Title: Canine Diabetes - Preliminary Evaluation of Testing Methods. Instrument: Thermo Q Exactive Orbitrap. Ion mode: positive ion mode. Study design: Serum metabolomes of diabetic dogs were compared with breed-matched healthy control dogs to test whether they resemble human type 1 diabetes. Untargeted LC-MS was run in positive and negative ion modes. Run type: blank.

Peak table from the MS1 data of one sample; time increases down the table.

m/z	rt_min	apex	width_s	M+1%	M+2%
335.2781	13.10	2.4e5	5	27	-
352.3047	13.11	5.5e5	9	23	-
357.2600	13.11	3.2e5	5	21	-
91.0055	13.11	1.2e5	13	-	-
217.1218	13.12	1.5e5	5	-	-
82.0221	13.12	2.6e5	30	-	-
92.0064	13.12	8.4e4	3	-	-
197.1532	13.13	3.1e5	3	-	-
70.0125	13.13	2.2e5	21	-	-
196.1512	13.13	8.6e4	3	-	-
123.0452	13.13	8.3e4	3	-	-
295.1896	13.14	5.0e5	3	20	-
208.0982	13.14	1.3e5	2	-	-
377.0995	13.14	7.4e4	2	-	-
484.3832	13.14	1.4e5	3	27	-
111.1422	13.14	8.9e4	1	-	-
92.0063	13.14	8.7e4	4	-	-
308.2786	13.15	4.8e5	5	17	-
291.2521	13.15	3.0e5	5	22	-
90.0085	13.15	1.4e5	3	-	-
183.9879	13.15	9.1e4	91	-	-
110.8971	13.15	7.9e4	2	-	-
99.0138	13.17	2.6e5	2	-	-
121.0232	13.18	8.3e4	9	-	-
111.9865	13.18	9.6e4	60	-	-
88.5089	13.18	1.6e5	2	-	-
115.9640	13.18	1.0e5	44	-	-
105.0333	13.18	7.1e4	2	-	-
73.5316	13.19	1.1e5	6	-	-
163.0750	13.19	8.6e4	3	-	-
221.1163	13.19	7.3e4	3	-	-
138.5411	13.19	7.1e4	8	-	-
440.3573	13.19	2.2e5	3	31	-
253.1789	13.20	8.4e4	3	-	-
91.0084	13.20	2.7e5	6	-	-
88.5089	13.20	1.6e5	2	-	-
92.0060	13.20	9.4e4	2	-	-
123.5450	13.20	7.3e4	2	-	-
269.2082	13.21	3.2e5	6	-	-
247.2260	13.21	1.4e5	5	-	-
123.0450	13.21	7.1e4	3	-	-
99.0137	13.22	2.2e5	2	-	-
266.9372	13.22	1.3e5	63	-	-
309.2819	13.22	6.7e4	4	-	-
117.0279	13.23	9.3e4	2	-	-
396.3309	13.23	2.8e5	3	24	-
401.2863	13.23	1.4e5	3	-	-
417.1667	13.23	9.0e4	2	-	-
92.0062	13.24	8.8e4	3	-	-
83.5168	13.24	8.8e4	10	-	-
379.3045	13.24	6.9e4	3	-	-
88.5089	13.25	1.4e5	4	-	-
315.2522	13.25	7.8e4	3	-	-
99.0138	13.26	2.4e5	18	-	-
193.1220	13.26	9.4e4	2	-	-
297.2417	13.27	9.2e4	4	-	-
110.9882	13.27	2.1e5	5	-	-
255.2310	13.28	1.7e5	4	-	-
92.5032	13.28	2.5e5	11	-	-
259.1897	13.28	1.3e5	2	-	-
111.0546	13.28	7.5e4	3	-	-
147.0650	13.28	6.6e4	2	-	-
225.1843	13.28	9.4e4	19	-	-
129.0545	13.28	7.1e4	3	-	-
91.0084	13.29	2.7e5	4	-	-
335.2781	13.29	1.4e5	4	-	-
353.3080	13.29	7.8e4	4	-	-
357.2601	13.30	1.6e5	4	32	-
352.3048	13.30	3.3e5	4	-	-
92.0063	13.30	8.0e4	2	-	-
123.0450	13.30	8.0e4	11	-	-
92.5031	13.32	2.2e5	1	-	-
89.0081	13.32	5.7e5	1	-	-
396.3311	13.32	8.4e4	2	-	-
88.5089	13.33	1.6e5	7	-	-
311.1256	13.33	1.4e5	2	-	-
91.0054	13.33	1.1e5	2	-	-
313.1209	13.33	6.7e4	2	-	-
221.1165	13.33	1.3e5	2	-	-
140.9509	13.33	8.1e4	53	-	-
193.1220	13.33	6.7e4	3	-	-
314.2377	13.33	6.6e4	4	-	-
70.9910	13.34	1.6e5	18	-	-
91.0082	13.34	2.7e5	3	-	-
308.2787	13.34	2.7e5	4	-	-
383.1666	13.34	1.4e5	3	28	-
291.2522	13.34	1.8e5	4	21	-
267.1712	13.35	3.4e5	2	13	-
313.2342	13.35	4.1e5	4	-	-
102.0645	13.35	1.3e5	21	-	-
289.1531	13.35	7.3e4	2	-	-
114.5180	13.35	6.6e4	4	-	-
258.2784	13.36	2.3e5	3	17	-
97.5144	13.37	2.8e5	71	-	-
109.9899	13.37	9.0e4	24	-	-
237.0194	13.37	9.0e4	97	-	-
440.3575	13.37	9.2e4	2	-	-
149.0594	13.39	1.4e5	2	-	-
110.8972	13.39	7.2e4	1	-	-
92.5032	13.39	2.7e5	8	-	-
